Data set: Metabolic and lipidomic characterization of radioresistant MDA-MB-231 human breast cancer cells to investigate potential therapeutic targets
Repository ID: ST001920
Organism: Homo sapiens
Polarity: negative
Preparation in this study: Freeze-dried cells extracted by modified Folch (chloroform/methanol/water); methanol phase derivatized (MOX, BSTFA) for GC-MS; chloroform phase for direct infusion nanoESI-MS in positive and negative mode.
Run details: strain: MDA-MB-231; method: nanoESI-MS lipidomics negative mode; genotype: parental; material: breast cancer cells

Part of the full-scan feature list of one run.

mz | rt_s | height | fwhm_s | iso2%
615.3 | 1 | 3.3e3 | 1 | -
1089.4 | 1 | 2.2e3 | 1 | -
589.3 | 1 | 3.4e3 | 1 | -
804.5 | 1 | 2.2e3 | 3 | -
561.7 | 1 | 5.5e3 | 1 | -
1067.0 | 1 | 3.6e3 | 10 | -
621.2 | 1 | 2.4e3 | 2 | -
557.0 | 2 | 4.3e3 | 2 | -
888.8 | 2 | 3.7e3 | 2 | -
634.4 | 2 | 2.5e3 | 2 | -
805.1 | 2 | 2.4e3 | 4 | -
757.5 | 2 | 2.4e3 | 2 | -
808.6 | 2 | 3.9e3 | 2 | -
818.1 | 2 | 3.0e3 | 1 | -
508.2 | 2 | 2.1e3 | 1 | -
886.6 | 2 | 4.1e3 | 3 | -
762.2 | 2 | 2.9e3 | 7 | -
509.9 | 2 | 2.6e3 | 1 | -
790.9 | 2 | 2.3e3 | 1 | -
1043.6 | 2 | 2.1e3 | 3 | -
539.5 | 2 | 3.6e3 | 1 | -
538.6 | 2 | 3.4e3 | 1 | -
593.0 | 2 | 3.0e3 | 1 | -
744.7 | 2 | 2.1e3 | 2 | -
511.0 | 2 | 5.4e3 | 6 | -
534.2 | 3 | 3.6e3 | 1 | -
640.4 | 3 | 2.2e3 | 2 | -
1038.9 | 3 | 2.9e3 | 11 | -
721.7 | 3 | 2.3e3 | 4 | -
587.7 | 3 | 4.5e3 | 2 | -
614.7 | 3 | 2.4e3 | 6 | -
559.5 | 3 | 4.5e3 | 2 | -
630.5 | 3 | 2.8e3 | 2 | -
598.9 | 3 | 2.7e3 | 7 | -
864.3 | 3 | 2.2e3 | 1 | -
607.0 | 3 | 4.9e3 | 2 | -
578.4 | 3 | 4.9e3 | 1 | -
600.1 | 3 | 3.2e3 | 11 | -
1037.7 | 3 | 2.2e3 | 14 | -
864.8 | 3 | 3.4e3 | 2 | -
578.9 | 3 | 3.2e3 | 5 | -
784.5 | 3 | 3.0e3 | 4 | -
792.5 | 3 | 2.2e3 | 6 | -
549.1 | 4 | 2.8e3 | 11 | -
820.5 | 4 | 2.2e3 | 4 | -
555.4 | 4 | 2.2e3 | 2 | -
607.7 | 4 | 3.7e3 | 1 | -
862.6 | 4 | 2.7e3 | 5 | -
1061.1 | 4 | 2.1e3 | 3 | -
611.3 | 4 | 5.3e3 | 3 | -
568.8 | 4 | 2.2e3 | 2 | -
804.5 | 4 | 2.2e3 | 5 | -
582.4 | 4 | 5.7e3 | 11 | -
863.6 | 4 | 5.5e3 | 3 | -
566.8 | 4 | 3.8e3 | 1 | -
626.3 | 4 | 3.1e3 | 6 | -
617.4 | 4 | 2.9e3 | 3 | -
1063.5 | 4 | 2.6e3 | 4 | -
507.0 | 4 | 2.6e3 | 8 | -
819.6 | 4 | 2.3e3 | 2 | -
592.3 | 4 | 5.2e3 | 3 | -
640.0 | 4 | 2.6e3 | 5 | -
844.3 | 4 | 2.5e3 | 2 | -
870.7 | 4 | 2.3e3 | 1 | -
610.4 | 4 | 5.7e3 | 1 | -
807.7 | 4 | 4.7e3 | 1 | -
579.8 | 4 | 2.6e3 | 3 | -
1013.6 | 4 | 2.1e3 | 4 | -
589.9 | 4 | 4.3e3 | 3 | -
1065.7 | 4 | 2.7e3 | 2 | -
1064.9 | 4 | 2.4e3 | 10 | -
637.3 | 4 | 2.2e3 | 2 | -
778.4 | 4 | 2.1e3 | 2 | -
835.6 | 5 | 4.7e3 | 5 | -
810.6 | 5 | 3.3e3 | 5 | -
630.6 | 5 | 2.8e3 | 2 | -
1041.6 | 5 | 2.4e3 | 4 | -
836.5 | 5 | 4.2e3 | 8 | -
508.5 | 5 | 3.2e3 | 4 | -
749.6 | 5 | 3.1e3 | 3 | -
615.5 | 5 | 2.8e3 | 3 | -
624.3 | 5 | 2.4e3 | 8 | -
581.6 | 5 | 2.3e3 | 6 | -
887.8 | 5 | 5.4e3 | 1 | -
1064.8 | 5 | 2.7e3 | 2 | -
642.1 | 5 | 2.6e3 | 7 | -
777.4 | 5 | 2.2e3 | 5 | -
1068.1 | 5 | 2.4e3 | 2 | -
577.7 | 5 | 4.2e3 | 4 | -
615.6 | 5 | 3.1e3 | 1 | -
580.9 | 5 | 3.0e3 | 1 | -
618.5 | 5 | 2.4e3 | 2 | -
589.6 | 5 | 2.2e3 | 2 | -
1039.8 | 5 | 2.2e3 | 2 | -
745.6 | 5 | 2.1e3 | 6 | -
540.2 | 5 | 3.5e3 | 6 | -
831.2 | 5 | 2.7e3 | 15 | -
773.7 | 5 | 2.5e3 | 2 | -
622.0 | 5 | 2.4e3 | 6 | -
885.3 | 5 | 5.5e3 | 1 | -
560.5 | 5 | 4.9e3 | 6 | -
576.1 | 5 | 4.3e3 | 9 | -
750.6 | 5 | 3.6e3 | 4 | -
784.5 | 5 | 3.3e3 | 1 | -
833.5 | 5 | 3.1e3 | 4 | -
557.3 | 5 | 2.8e3 | 1 | -
812.3 | 5 | 2.5e3 | 3 | -
830.9 | 5 | 2.3e3 | 3 | -
639.4 | 5 | 2.3e3 | 6 | -
790.8 | 5 | 2.2e3 | 1 | -
718.6 | 5 | 4.9e3 | 4 | -
589.0 | 5 | 4.7e3 | 6 | -
818.4 | 5 | 3.9e3 | 7 | -
510.2 | 5 | 3.6e3 | 5 | -
577.1 | 5 | 3.2e3 | 6 | -
607.1 | 6 | 4.5e3 | 3 | -
864.6 | 6 | 4.0e3 | 5 | -
632.8 | 6 | 3.0e3 | 8 | -
838.5 | 6 | 2.4e3 | 11 | -
596.2 | 6 | 5.4e3 | 9 | -
612.3 | 6 | 4.8e3 | 3 | -
810.4 | 6 | 3.1e3 | 9 | -
623.1 | 6 | 2.2e3 | 6 | -
595.5 | 6 | 5.0e3 | 5 | -
836.7 | 6 | 3.9e3 | 2 | -
774.8 | 6 | 2.3e3 | 1 | -
570.3 | 6 | 2.2e3 | 3 | -
580.4 | 6 | 3.9e3 | 4 | -
883.6 | 6 | 2.3e3 | 4 | -
886.8 | 6 | 5.7e3 | 1 | -
592.2 | 6 | 5.4e3 | 10 | -
578.3 | 6 | 4.4e3 | 1 | -
836.1 | 6 | 3.0e3 | 2 | -
632.0 | 6 | 2.9e3 | 6 | -
834.4 | 6 | 2.6e3 | 2 | -
642.2 | 6 | 2.5e3 | 5 | -
1060.0 | 6 | 2.2e3 | 3 | -
693.5 | 6 | 2.1e3 | 4 | -
568.5 | 6 | 5.5e3 | 1 | -
1086.6 | 6 | 2.5e3 | 9 | -
837.6 | 6 | 2.4e3 | 7 | -
776.6 | 6 | 2.6e3 | 7 | -
539.7 | 6 | 2.5e3 | 2 | -
1068.7 | 6 | 2.2e3 | 1 | -
609.9 | 6 | 5.2e3 | 1 | -
1067.4 | 6 | 2.5e3 | 9 | -
1039.7 | 6 | 2.3e3 | 9 | -
590.3 | 7 | 4.4e3 | 6 | -
606.6 | 7 | 4.0e3 | 5 | -
819.4 | 7 | 2.9e3 | 6 | -
716.7 | 7 | 2.6e3 | 3 | -
1042.5 | 7 | 2.6e3 | 6 | -
766.5 | 7 | 2.4e3 | 7 | -
844.5 | 7 | 2.1e3 | 4 | -
863.6 | 7 | 5.7e3 | 5 | -
888.6 | 7 | 3.8e3 | 5 | -
783.9 | 7 | 3.8e3 | 2 | -
634.1 | 7 | 2.4e3 | 10 | -
1014.4 | 7 | 2.3e3 | 4 | -
811.7 | 7 | 2.2e3 | 5 | -
748.6 | 7 | 4.8e3 | 2 | -
889.6 | 7 | 4.1e3 | 2 | -
615.5 | 7 | 4.0e3 | 3 | -
757.7 | 7 | 3.3e3 | 7 | -
556.3 | 7 | 3.0e3 | 6 | -
1064.4 | 7 | 2.9e3 | 6 | -
606.4 | 7 | 2.6e3 | 2 | -
845.5 | 7 | 2.6e3 | 5 | -
630.5 | 7 | 2.2e3 | 3 | -
818.0 | 7 | 2.1e3 | 2 | -
759.2 | 7 | 4.2e3 | 13 | -
551.5 | 7 | 3.1e3 | 4 | -
613.7 | 7 | 2.9e3 | 7 | -
626.3 | 7 | 2.6e3 | 8 | -
533.3 | 7 | 2.4e3 | 1 | -
835.7 | 7 | 5.0e3 | 2 | -
783.3 | 7 | 3.2e3 | 3 | -
1041.6 | 7 | 2.4e3 | 7 | -
720.6 | 7 | 2.2e3 | 6 | -
785.1 | 7 | 5.1e3 | 2 | -
556.9 | 7 | 4.2e3 | 8 | -
577.6 | 7 | 3.7e3 | 3 | -
552.2 | 7 | 3.5e3 | 6 | -
591.5 | 7 | 3.5e3 | 3 | -
776.6 | 7 | 2.4e3 | 1 | -
804.6 | 7 | 2.3e3 | 9 | -
1060.6 | 7 | 2.1e3 | 7 | -
593.3 | 7 | 3.7e3 | 16 | -
613.5 | 7 | 3.5e3 | 6 | -
579.0 | 7 | 3.2e3 | 13 | -
534.2 | 7 | 3.1e3 | 3 | -
773.6 | 7 | 2.2e3 | 6 | -
805.5 | 7 | 3.8e3 | 8 | -
552.0 | 7 | 3.3e3 | 3 | -
833.6 | 7 | 3.1e3 | 7 | -
748.6 | 8 | 4.9e3 | 4 | -
550.2 | 8 | 4.1e3 | 11 | -
805.7 | 8 | 3.1e3 | 4 | -
1014.5 | 8 | 2.2e3 | 7 | -
539.1 | 8 | 5.7e3 | 6 | -
592.8 | 8 | 3.2e3 | 10 | -
507.3 | 8 | 2.3e3 | 1 | -
865.6 | 8 | 2.2e3 | 6 | -
623.5 | 8 | 2.1e3 | 3 | -
767.6 | 8 | 2.1e3 | 2 | -
631.2 | 8 | 2.1e3 | 1 | -
719.6 | 8 | 3.5e3 | 6 | -
750.6 | 8 | 2.9e3 | 4 | -
1065.8 | 8 | 2.3e3 | 14 | -
857.5 | 8 | 2.3e3 | 10 | -
744.6 | 8 | 2.2e3 | 4 | -
538.6 | 8 | 5.0e3 | 5 | -
588.9 | 8 | 3.8e3 | 9 | -
838.5 | 8 | 2.6e3 | 8 | -
891.7 | 8 | 2.5e3 | 1 | -
836.1 | 8 | 2.4e3 | 1 | -
630.1 | 8 | 2.2e3 | 6 | -
1041.9 | 8 | 2.1e3 | 2 | -
789.5 | 8 | 5.7e3 | 5 | -
596.3 | 8 | 5.6e3 | 4 | -
888.6 | 8 | 4.5e3 | 5 | -
818.4 | 8 | 4.0e3 | 7 | -
634.5 | 8 | 2.3e3 | 2 | -
549.4 | 8 | 2.3e3 | 1 | -
732.4 | 8 | 2.1e3 | 7 | -
835.6 | 8 | 5.3e3 | 10 | -
592.4 | 8 | 3.9e3 | 1 | -
567.5 | 8 | 3.8e3 | 2 | -
533.1 | 8 | 3.1e3 | 8 | -
549.2 | 8 | 2.8e3 | 13 | -
749.6 | 8 | 2.8e3 | 7 | -
812.5 | 8 | 2.6e3 | 14 | -
864.7 | 8 | 4.0e3 | 4 | -
718.6 | 8 | 3.9e3 | 4 | -
620.2 | 8 | 3.1e3 | 4 | -
641.1 | 8 | 2.3e3 | 13 | -
636.2 | 8 | 2.2e3 | 16 | -
598.5 | 9 | 2.7e3 | 8 | -
642.3 | 9 | 2.2e3 | 3 | -
615.4 | 9 | 4.2e3 | 8 | -
774.6 | 9 | 3.0e3 | 10 | -
773.6 | 9 | 2.5e3 | 5 | -
1065.4 | 9 | 2.5e3 | 17 | -
1039.3 | 9 | 2.4e3 | 9 | -
757.3 | 9 | 2.3e3 | 3 | -
507.1 | 9 | 2.3e3 | 7 | -
623.2 | 9 | 2.2e3 | 3 | -
863.8 | 9 | 5.2e3 | 2 | -
806.8 | 9 | 3.6e3 | 7 | -
624.3 | 9 | 2.7e3 | 7 | -
597.3 | 9 | 3.5e3 | 6 | -
861.8 | 9 | 3.3e3 | 2 | -
759.1 | 9 | 3.2e3 | 1 | -
861.4 | 9 | 3.2e3 | 1 | -
792.5 | 9 | 2.7e3 | 7 | -
889.6 | 9 | 2.6e3 | 5 | -
557.6 | 9 | 2.4e3 | 1 | -
575.4 | 9 | 2.2e3 | 4 | -
883.5 | 9 | 2.2e3 | 3 | -
538.2 | 9 | 5.1e3 | 15 | -
590.2 | 9 | 5.0e3 | 5 | -
789.2 | 9 | 4.7e3 | 7 | -
509.4 | 9 | 4.5e3 | 1 | -
551.1 | 9 | 3.8e3 | 7 | -
617.0 | 9 | 3.5e3 | 8 | -
581.3 | 9 | 2.7e3 | 12 | -
634.9 | 9 | 2.6e3 | 8 | -
623.9 | 9 | 2.5e3 | 4 | -
595.1 | 9 | 5.2e3 | 6 | -
606.7 | 9 | 4.3e3 | 6 | -
836.6 | 9 | 4.0e3 | 6 | -
775.6 | 9 | 3.8e3 | 5 | -
1062.4 | 9 | 2.5e3 | 6 | -
844.4 | 9 | 2.5e3 | 5 | -
716.5 | 9 | 2.1e3 | 4 | -
789.5 | 9 | 5.1e3 | 10 | -
600.2 | 9 | 3.5e3 | 10 | -
632.3 | 9 | 3.0e3 | 11 | -
631.1 | 9 | 2.7e3 | 4 | -
511.1 | 9 | 5.2e3 | 10 | -
776.6 | 9 | 3.2e3 | 3 | -
640.2 | 9 | 3.0e3 | 5 | -
831.6 | 9 | 3.0e3 | 15 | -
722.5 | 9 | 2.7e3 | 6 | -
567.7 | 9 | 2.6e3 | 2 | -
1041.2 | 9 | 2.1e3 | 6 | -
583.3 | 10 | 5.8e3 | 9 | -
630.9 | 10 | 3.0e3 | 6 | -
747.6 | 10 | 5.3e3 | 3 | -
861.7 | 10 | 4.2e3 | 9 | -
593.7 | 10 | 4.1e3 | 2 | -
785.0 | 10 | 4.0e3 | 5 | -
1014.8 | 10 | 2.2e3 | 5 | -
611.2 | 10 | 5.8e3 | 8 | -
789.4 | 10 | 5.1e3 | 8 | -
611.6 | 10 | 4.2e3 | 5 | -
718.6 | 10 | 4.1e3 | 6 | -
510.2 | 10 | 3.7e3 | 12 | -
539.7 | 10 | 3.5e3 | 3 | -
864.6 | 10 | 3.5e3 | 4 | -
837.6 | 10 | 2.5e3 | 5 | -
1068.1 | 10 | 2.4e3 | 10 | -
1068.7 | 10 | 2.2e3 | 3 | -
859.6 | 10 | 2.2e3 | 1 | -
622.1 | 10 | 2.7e3 | 11 | -
600.6 | 10 | 2.4e3 | 1 | -
766.6 | 10 | 2.4e3 | 6 | -
643.1 | 10 | 2.3e3 | 9 | -
749.3 | 10 | 2.3e3 | 2 | -
721.6 | 10 | 2.2e3 | 4 | -
831.8 | 10 | 2.7e3 | 10 | -
883.6 | 10 | 2.7e3 | 7 | -
836.9 | 10 | 2.7e3 | 3 | -
619.1 | 10 | 2.2e3 | 10 | -
635.9 | 10 | 2.2e3 | 7 | -
751.6 | 10 | 2.1e3 | 6 | -
589.0 | 10 | 4.1e3 | 14 | -
590.4 | 10 | 4.0e3 | 1 | -
861.8 | 10 | 3.2e3 | 1 | -
1012.7 | 10 | 2.4e3 | 2 | -
864.2 | 10 | 2.4e3 | 1 | -
1041.9 | 10 | 2.2e3 | 8 | -
637.2 | 10 | 2.2e3 | 8 | -
591.7 | 10 | 3.3e3 | 2 | -
819.5 | 10 | 2.9e3 | 4 | -
816.5 | 10 | 2.6e3 | 10 | -
553.1 | 10 | 2.3e3 | 7 | -
1013.1 | 10 | 2.2e3 | 2 | -
559.3 | 10 | 5.6e3 | 3 | -
807.0 | 10 | 2.9e3 | 2 | -
579.6 | 10 | 2.7e3 | 2 | -
1012.5 | 10 | 2.3e3 | 6 | -
804.4 | 10 | 2.2e3 | 3 | -
618.7 | 10 | 2.1e3 | 7 | -
785.3 | 11 | 5.7e3 | 4 | -
775.6 | 11 | 3.1e3 | 2 | -
616.7 | 11 | 2.5e3 | 2 | -
913.8 | 11 | 2.5e3 | 2 | -
639.7 | 11 | 2.3e3 | 5 | -
861.5 | 11 | 3.5e3 | 3 | -
776.6 | 11 | 2.6e3 | 2 | -
1038.6 | 11 | 2.3e3 | 14 | -
744.6 | 11 | 2.2e3 | 3 | -
558.7 | 11 | 5.8e3 | 5 | -
592.3 | 11 | 4.4e3 | 2 | -
833.7 | 11 | 3.6e3 | 4 | -
722.5 | 11 | 2.3e3 | 6 | -
618.4 | 11 | 2.2e3 | 2 | -
1038.5 | 11 | 3.2e3 | 4 | -
606.0 | 11 | 2.7e3 | 8 | -
548.3 | 11 | 2.2e3 | 5 | -
580.2 | 11 | 3.7e3 | 8 | -
889.6 | 11 | 3.4e3 | 5 | -
805.5 | 11 | 2.9e3 | 12 | -
630.3 | 11 | 2.8e3 | 5 | -
836.3 | 11 | 2.3e3 | 1 | -
634.2 | 11 | 2.3e3 | 11 | -
750.6 | 11 | 2.3e3 | 4 | -
762.7 | 11 | 2.2e3 | 2 | -
569.4 | 11 | 3.3e3 | 2 | -
748.9 | 11 | 3.0e3 | 1 | -
833.1 | 11 | 2.6e3 | 11 | -
540.4 | 11 | 2.5e3 | 3 | -
641.3 | 11 | 2.5e3 | 7 | -
777.5 | 11 | 2.4e3 | 10 | -
863.7 | 11 | 5.1e3 | 4 | -
748.6 | 11 | 4.4e3 | 4 | -
569.2 | 11 | 2.9e3 | 10 | -
631.0 | 11 | 2.7e3 | 13 | -
648.1 | 11 | 2.4e3 | 5 | -
607.2 | 12 | 3.7e3 | 2 | -
818.6 | 12 | 3.7e3 | 5 | -
601.2 | 12 | 2.5e3 | 5 | -
484.3 | 12 | 2.4e3 | 8 | -
617.7 | 12 | 2.3e3 | 6 | -
792.7 | 12 | 2.1e3 | 1 | -
613.1 | 12 | 4.5e3 | 17 | -
834.5 | 12 | 3.4e3 | 6 | -
618.1 | 12 | 3.0e3 | 11 | -
581.9 | 12 | 2.7e3 | 1 | -
641.5 | 12 | 2.5e3 | 16 | -
1066.5 | 12 | 2.5e3 | 12 | -
623.0 | 12 | 2.2e3 | 5 | -
591.4 | 12 | 3.2e3 | 2 | -
1040.7 | 12 | 2.8e3 | 11 | -
783.5 | 12 | 2.7e3 | 8 | -
590.2 | 12 | 4.7e3 | 4 | -
552.1 | 12 | 4.0e3 | 9 | -
540.2 | 12 | 3.4e3 | 10 | -
1063.6 | 12 | 2.5e3 | 12 | -
557.2 | 12 | 4.0e3 | 2 | -
617.1 | 12 | 3.6e3 | 10 | -
810.0 | 12 | 3.3e3 | 5 | -
551.5 | 12 | 2.8e3 | 4 | -
775.5 | 12 | 2.5e3 | 6 | -
508.6 | 12 | 2.5e3 | 2 | -
649.1 | 12 | 2.4e3 | 12 | -
592.8 | 12 | 2.2e3 | 3 | -
539.9 | 12 | 3.6e3 | 2 | -
1063.4 | 12 | 2.3e3 | 19 | -
